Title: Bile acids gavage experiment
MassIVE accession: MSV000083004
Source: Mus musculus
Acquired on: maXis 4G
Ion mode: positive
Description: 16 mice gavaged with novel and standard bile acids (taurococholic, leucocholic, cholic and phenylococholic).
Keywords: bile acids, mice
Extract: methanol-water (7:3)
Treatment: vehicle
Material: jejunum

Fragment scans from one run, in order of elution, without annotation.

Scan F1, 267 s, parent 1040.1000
462.264,172
480.275,999
481.280,365
496.271,598
498.282,353
514.281,501
515.283,214
516.295,399
517.294,173
521.317,216
531.312,306
533.316,234
538.275,211
1029.571,438
1030.590,173
1031.590,809
1032.589,857
1033.584,191

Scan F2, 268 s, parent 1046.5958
462.264,260
463.270,89
478.268,100
480.274,999
481.276,293
496.271,529
497.277,161
498.284,306
514.279,378
515.283,120
516.295,268
531.305,123
536.263,220
538.278,162
539.281,72
1029.588,70
1031.592,135
1032.600,74

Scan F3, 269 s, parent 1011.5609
126.019,59
460.245,42
460.299,209
461.317,66
462.264,258
463.268,67
464.295,65
478.260,202
479.319,43
480.277,480
481.282,169
482.281,77
496.270,999
497.274,293
498.288,238
514.276,148
516.289,77
1011.554,70

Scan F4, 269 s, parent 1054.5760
480.278,341
481.278,110
482.279,103
496.270,335
497.271,180
498.298,106
514.299,153
518.252,184
519.250,112
520.255,110
531.309,116
533.310,134
536.258,263
537.267,136
538.276,999
539.275,231
1051.565,154
1054.574,124

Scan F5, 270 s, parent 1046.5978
460.262,49
462.260,98
478.247,73
480.277,454
481.276,150
482.282,52
496.271,999
497.273,271
498.278,138
499.291,52
514.285,255
515.282,70
516.295,128
518.254,110
531.308,72
536.262,72
538.276,111
1011.567,50

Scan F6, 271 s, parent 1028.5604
462.266,86
478.258,79
480.276,504
481.276,115
496.270,999
497.275,325
498.283,243
499.288,53
514.281,315
515.282,94
516.297,192
517.304,54
991.533,45
1009.564,48
1010.559,32
1011.564,207
1012.563,105
1013.572,63

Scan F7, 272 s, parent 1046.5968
462.269,98
478.256,84
480.276,281
481.280,73
496.272,999
497.276,160
498.285,176
499.277,60
514.284,159
516.293,82
518.258,80
531.309,72
533.315,70
536.268,186
537.384,164
538.281,104
539.281,41
1031.581,41

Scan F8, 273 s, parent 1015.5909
126.022,78
462.266,235
463.264,78
464.282,806
465.286,243
466.285,63
478.259,111
480.276,999
481.281,256
482.287,227
483.294,62
496.272,907
497.274,274
498.286,266
499.287,93
500.299,86
514.281,117
516.297,77

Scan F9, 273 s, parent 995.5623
289.137,35
330.179,37
460.245,81
462.273,105
464.282,999
465.286,135
478.257,146
479.264,78
480.270,160
482.286,154
483.291,36
496.271,897
497.272,288
498.282,159
499.283,57
500.299,70
538.291,38
870.551,101

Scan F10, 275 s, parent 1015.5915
460.247,138
461.258,63
462.263,296
463.264,74
464.281,880
465.282,181
466.279,102
478.261,205
480.274,999
481.277,293
482.291,331
496.270,552
497.268,214
498.286,222
499.287,80
500.302,91
514.275,131
516.295,130

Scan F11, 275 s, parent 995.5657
211.143,32
302.134,27
460.244,64
461.242,31
462.266,159
463.269,38
464.281,999
465.285,151
478.260,120
479.261,32
480.270,83
481.272,31
482.290,181
496.271,403
497.276,113
498.282,67
499.286,38
500.304,98

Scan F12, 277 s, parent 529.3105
126.020,180
148.005,62
172.070,80
199.178,140
208.064,93
227.173,65
335.236,225
337.248,249
353.244,113
460.249,454
461.258,117
462.264,999
478.260,786
479.262,113
480.277,290
496.269,335
497.273,63
514.283,93

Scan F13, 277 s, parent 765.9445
337.253,128
460.241,58
462.266,924
463.268,243
464.281,380
465.276,87
478.259,108
480.274,999
481.278,234
482.275,124
496.278,86
498.284,735
499.294,98
500.273,65
514.271,88
516.295,497
517.297,143
518.296,91

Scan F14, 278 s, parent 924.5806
319.224,17
334.131,20
337.249,46
462.265,150
463.265,61
464.287,46
465.284,17
466.224,16
480.273,102
481.299,17
498.284,51
499.288,17
516.208,19
517.303,21
755.075,18
921.869,42
922.013,999
923.014,230

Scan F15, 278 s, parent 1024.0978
462.266,235
463.279,119
480.277,412
481.279,190
482.284,112
496.271,170
498.285,858
499.290,360
500.286,114
514.283,192
516.297,999
517.302,303
533.317,185
538.276,165
1013.588,125
1015.599,336
1016.599,284
1017.609,117

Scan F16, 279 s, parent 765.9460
337.253,148
338.258,36
462.264,999
463.268,317
464.277,295
465.275,71
478.260,109
480.275,752
481.278,218
482.278,124
496.261,59
498.287,622
499.285,126
500.285,90
514.280,41
516.296,454
517.303,189
538.282,48

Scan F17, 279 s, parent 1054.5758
462.266,477
463.265,231
464.281,112
480.276,365
481.278,164
482.279,92
498.285,584
499.288,270
500.285,103
516.294,430
517.299,230
533.321,149
536.268,134
538.280,999
539.286,190
1031.586,118
1033.600,130
1054.567,96

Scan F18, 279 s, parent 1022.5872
462.267,249
463.265,64
464.281,81
480.275,277
481.278,106
482.281,83
496.278,60
498.287,740
499.289,207
500.292,100
516.297,999
517.301,251
518.301,131
533.324,153
538.273,77
1015.594,347
1016.592,268
1017.595,81

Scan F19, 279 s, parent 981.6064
337.250,86
410.278,30
430.288,26
446.290,89
447.304,40
462.266,999
463.266,354
464.271,105
465.302,46
478.259,38
480.275,712
481.278,241
482.280,71
498.285,410
499.290,184
500.288,46
516.299,254
517.306,72

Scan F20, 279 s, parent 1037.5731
337.251,123
462.263,999
463.268,681
464.271,347
480.274,901
481.279,501
482.275,428
483.277,141
498.286,914
499.288,578
500.287,375
516.295,637
517.299,325
518.300,225
538.276,415
1031.590,326
1032.592,156
1033.594,218

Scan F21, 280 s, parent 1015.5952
337.250,53
338.253,26
462.264,999
463.269,269
464.275,161
465.276,46
480.275,733
481.278,238
482.283,76
483.290,24
498.286,772
499.289,227
500.290,82
516.296,449
517.299,154
518.294,47
538.282,29
1015.593,56

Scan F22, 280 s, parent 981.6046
337.251,104
410.270,34
446.289,172
447.290,41
462.265,999
463.267,302
464.295,205
465.295,59
480.276,760
481.280,224
482.275,107
496.265,40
498.286,616
499.289,211
500.290,55
516.296,246
517.303,115
979.576,39

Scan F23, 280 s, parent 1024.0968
462.261,249
463.272,58
464.277,88
465.282,44
480.277,389
481.277,134
482.279,53
496.268,63
498.286,690
499.286,257
500.293,95
516.296,999
517.300,210
518.299,106
533.318,119
1015.598,382
1016.593,335
1017.614,124

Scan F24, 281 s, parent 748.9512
278.118,59
337.252,153
430.291,186
446.288,156
447.303,70
462.263,999
463.267,287
464.285,229
465.288,109
480.275,939
481.281,183
482.234,54
482.289,83
498.285,794
499.295,143
500.280,72
516.292,309
517.295,149

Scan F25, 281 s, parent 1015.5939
337.250,70
338.251,21
462.266,999
463.267,286
464.278,147
465.278,40
478.264,20
480.276,849
481.282,256
482.279,103
498.286,823
499.290,205
500.294,71
516.296,462
517.299,141
518.301,34
538.278,20
1015.598,40

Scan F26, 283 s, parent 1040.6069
462.267,166
480.276,225
481.278,80
498.288,293
499.292,102
516.296,433
517.306,108
518.294,81
523.338,585
524.335,136
533.321,362
538.277,165
539.281,89
1031.593,999
1032.601,578
1033.598,291
1034.604,77
1038.578,78

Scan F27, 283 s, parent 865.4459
181.096,125
199.108,103
256.127,130
280.162,260
295.145,127
298.181,212
436.221,999
437.219,282
454.232,227
462.264,411
463.250,113
463.273,136
480.276,214
481.274,137
535.283,776
536.294,282
538.280,109
553.311,114

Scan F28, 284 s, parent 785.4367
337.256,73
413.268,66
462.263,675
463.269,255
464.279,122
480.273,598
481.281,222
482.278,105
498.287,590
499.286,229
500.287,69
516.300,422
517.297,132
518.297,97
533.320,72
538.280,999
539.283,345
540.275,114

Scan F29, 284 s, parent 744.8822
86.099,107
130.041,100
147.078,999
148.077,64
185.159,68
213.162,77
229.121,54
260.157,756
261.159,96
342.188,153
343.189,70
391.192,66
462.269,230
480.279,62
488.213,71
488.251,662
489.260,110
490.267,68

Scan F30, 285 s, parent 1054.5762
462.265,598
463.268,157
480.278,483
481.278,232
482.276,136
498.288,394
499.294,159
500.289,194
516.296,333
517.298,141
519.342,237
537.351,886
538.278,999
538.356,247
539.282,318
539.360,119
1031.587,141
1032.593,118

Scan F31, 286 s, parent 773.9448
319.236,13
337.252,75
338.253,31
462.266,999
463.268,290
464.270,94
465.291,23
480.275,712
481.280,225
482.278,75
498.286,697
499.292,187
500.285,63
516.297,354
517.298,124
518.304,37
538.280,51
539.282,20

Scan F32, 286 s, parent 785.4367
229.152,54
337.252,87
387.224,65
462.268,691
463.268,197
464.275,123
465.283,53
480.276,481
481.275,136
498.283,521
499.292,188
516.298,382
517.304,96
520.270,82
533.326,100
538.277,999
539.280,297
540.282,87

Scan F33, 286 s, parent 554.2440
129.110,42
136.075,58
147.080,56
148.003,218
166.056,89
213.163,40
337.252,200
395.254,51
413.277,48
438.294,45
484.254,79
502.264,64
516.187,48
518.232,57
520.267,38
536.231,131
537.233,69
554.244,999

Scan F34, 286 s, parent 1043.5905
462.264,292
463.274,130
464.270,90
480.273,316
498.285,415
499.291,151
516.297,644
517.311,122
533.323,524
534.323,87
537.359,79
538.280,281
539.285,102
1015.601,86
1016.589,81
1031.587,999
1032.591,552
1033.576,185

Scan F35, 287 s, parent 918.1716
219.117,188
229.157,197
288.139,175
337.227,197
406.308,237
462.267,999
463.255,175
464.288,190
478.310,322
480.274,708
496.324,206
498.279,331
500.267,177
516.293,710
517.294,251
538.277,197
746.076,379
746.405,927

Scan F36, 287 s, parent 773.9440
337.252,115
338.253,47
444.310,40
462.264,999
463.269,285
464.271,117
465.271,24
480.276,679
481.276,199
482.279,44
498.287,773
499.289,144
500.284,54
516.299,462
517.300,135
518.294,62
533.322,22
538.274,104

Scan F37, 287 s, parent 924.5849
227.184,24
319.243,53
337.203,41
337.250,77
460.304,23
462.264,586
463.266,105
464.277,126
480.277,321
481.282,67
482.282,48
496.329,30
498.287,188
499.292,65
516.296,80
921.911,48
922.012,999
923.011,205

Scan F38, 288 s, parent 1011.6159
337.250,110
442.293,332
460.302,604
461.307,203
462.266,999
463.265,244
464.281,183
478.315,519
479.316,226
480.276,797
481.279,171
496.325,992
497.331,375
498.284,752
499.283,171
500.297,89
516.295,428
517.299,82

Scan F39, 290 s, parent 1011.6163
337.249,101
442.293,141
460.302,226
461.311,94
462.266,999
463.270,227
464.277,163
478.315,300
479.314,93
480.276,677
481.274,132
482.291,57
496.327,524
497.325,156
498.286,687
499.286,127
516.298,449
538.279,58

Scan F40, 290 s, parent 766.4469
126.023,62
337.252,119
462.263,999
463.266,309
464.226,44
464.274,443
465.279,88
480.275,696
481.277,215
482.277,160
498.286,849
499.288,162
500.283,109
516.297,542
517.302,123
522.262,70
533.322,68
538.278,136

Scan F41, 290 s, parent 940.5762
86.099,100
337.253,242
389.257,92
462.264,999
463.270,332
464.257,117
480.274,470
481.272,242
482.277,152
496.260,107
496.321,184
498.286,759
499.288,147
500.291,92
516.299,512
517.301,192
533.322,161
538.280,158

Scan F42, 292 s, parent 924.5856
227.103,47
337.249,78
462.262,390
463.265,49
464.274,131
480.276,359
481.278,47
482.274,35
483.306,37
498.281,167
499.286,54
500.297,50
516.299,96
517.300,39
520.278,38
538.279,48
922.009,999
923.011,271

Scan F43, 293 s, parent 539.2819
148.004,999
148.062,126
209.133,46
213.162,81
227.142,111
319.241,144
337.251,237
338.256,71
395.253,186
396.264,58
413.261,185
414.264,64
484.248,311
484.303,140
485.248,81
502.255,132
503.261,50
520.259,67

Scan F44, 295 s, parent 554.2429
109.097,89
120.086,102
148.004,572
149.131,116
215.138,87
221.149,266
337.250,130
357.276,466
395.253,110
413.278,139
484.251,251
500.212,105
502.264,233
520.278,195
536.235,136
537.230,125
551.402,91
554.243,999

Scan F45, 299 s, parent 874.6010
244.088,38
337.248,130
338.257,68
355.256,40
412.282,999
413.285,276
430.293,904
431.294,242
432.301,62
448.302,318
449.305,145
450.313,38
462.257,46
466.201,102
466.314,390
467.203,50
467.316,96
480.284,33

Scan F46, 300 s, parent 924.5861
120.082,49
136.075,35
245.129,36
337.251,62
462.264,369
463.266,129
464.270,98
480.274,373
481.275,120
482.286,72
498.283,280
499.289,124
516.300,80
517.299,62
519.246,40
921.924,90
922.011,999
923.010,285

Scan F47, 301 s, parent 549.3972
129.107,27
158.091,42
159.096,26
175.118,114
176.126,28
187.142,27
215.141,38
227.176,29
239.179,26
269.180,23
400.269,28
405.290,34
415.315,56
426.183,25
476.286,41
496.353,46
530.303,24
549.397,999

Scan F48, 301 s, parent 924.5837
120.078,25
337.251,39
359.254,37
462.264,256
463.268,36
464.282,49
480.280,272
481.283,94
498.287,212
499.282,38
500.284,32
516.300,115
517.293,26
520.270,34
554.241,31
921.786,27
922.013,999
923.009,372

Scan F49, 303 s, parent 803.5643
129.102,113
159.077,49
213.134,45
213.164,83
227.147,47
270.117,43
272.124,43
319.249,59
341.194,54
341.247,999
342.252,236
343.251,60
355.258,240
359.259,463
360.265,139
373.273,122
378.282,56
500.264,57

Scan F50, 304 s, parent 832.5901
271.168,69
335.234,171
336.240,47
353.246,952
354.249,274
355.257,71
371.256,446
372.260,132
373.270,76
389.267,999
390.270,314
391.274,53
407.278,110
424.304,726
425.307,221
429.259,455
430.262,83
447.270,130

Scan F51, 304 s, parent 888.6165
337.250,219
338.253,80
353.243,90
371.259,81
389.267,73
424.304,43
426.298,999
427.303,298
428.308,50
429.264,47
431.316,109
444.309,725
445.311,256
446.317,47
462.321,396
463.324,128
480.329,482
481.334,188

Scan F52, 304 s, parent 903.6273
337.247,25
426.299,193
427.296,48
444.308,293
445.312,78
462.262,53
462.319,318
463.267,26
463.322,94
464.281,93
480.281,134
480.330,999
481.334,242
482.334,36
497.359,71
498.289,76
498.359,33
502.318,44

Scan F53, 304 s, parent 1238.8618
353.245,55
371.256,24
389.267,122
390.270,35
407.277,36
424.304,999
425.307,270
426.310,45
429.259,42
813.551,405
814.555,215
815.558,76
816.562,19
830.577,372
831.581,205
832.584,67
835.532,158
836.538,53

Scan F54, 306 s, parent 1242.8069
353.243,42
389.267,110
390.270,69
424.304,570
425.307,399
426.311,148
429.259,444
430.263,113
447.268,105
813.554,95
814.555,175
815.561,126
830.577,62
831.582,114
832.582,105
835.534,999
836.537,560
837.540,169

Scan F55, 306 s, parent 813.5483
245.152,64
253.157,17
271.167,125
272.172,20
317.223,37
335.235,218
336.238,57
353.245,999
354.249,258
355.258,73
371.256,511
372.260,130
373.269,59
389.266,653
390.269,152
391.273,26
407.277,97
408.282,24

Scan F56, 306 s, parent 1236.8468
353.246,52
354.249,14
371.258,25
389.267,126
390.272,34
407.278,97
408.280,30
424.304,999
425.307,269
426.310,37
429.260,31
813.550,346
814.555,167
815.559,47
830.575,316
831.579,163
832.581,44
835.532,85

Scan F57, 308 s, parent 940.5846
136.077,107
159.071,107
401.307,123
418.333,199
454.358,130
455.345,126
481.265,136
498.274,120
515.302,106
516.300,563
517.292,237
518.280,172
531.216,143
533.322,716
534.312,999
535.312,317
536.305,125
538.310,334

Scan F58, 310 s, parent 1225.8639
353.245,40
355.264,38
373.273,212
374.276,59
389.266,98
390.271,33
391.282,399
392.283,85
393.293,23
407.276,39
797.554,33
799.570,31
815.568,352
816.571,151
817.581,999
818.584,489
819.589,118
820.589,31

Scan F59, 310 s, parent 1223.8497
353.245,191
354.248,36
355.261,227
356.262,34
371.254,64
373.272,714
374.276,172
389.265,270
390.275,84
391.282,999
392.284,268
393.287,30
407.277,110
815.567,73
816.565,40
817.583,333
818.587,129
819.589,39

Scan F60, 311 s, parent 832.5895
335.235,132
353.247,843
354.249,182
355.261,644
371.256,731
372.260,244
373.272,999
374.274,233
389.266,675
390.270,179
391.282,563
392.286,196
407.281,161
424.302,369
426.320,293
427.318,127
429.257,386
431.275,103
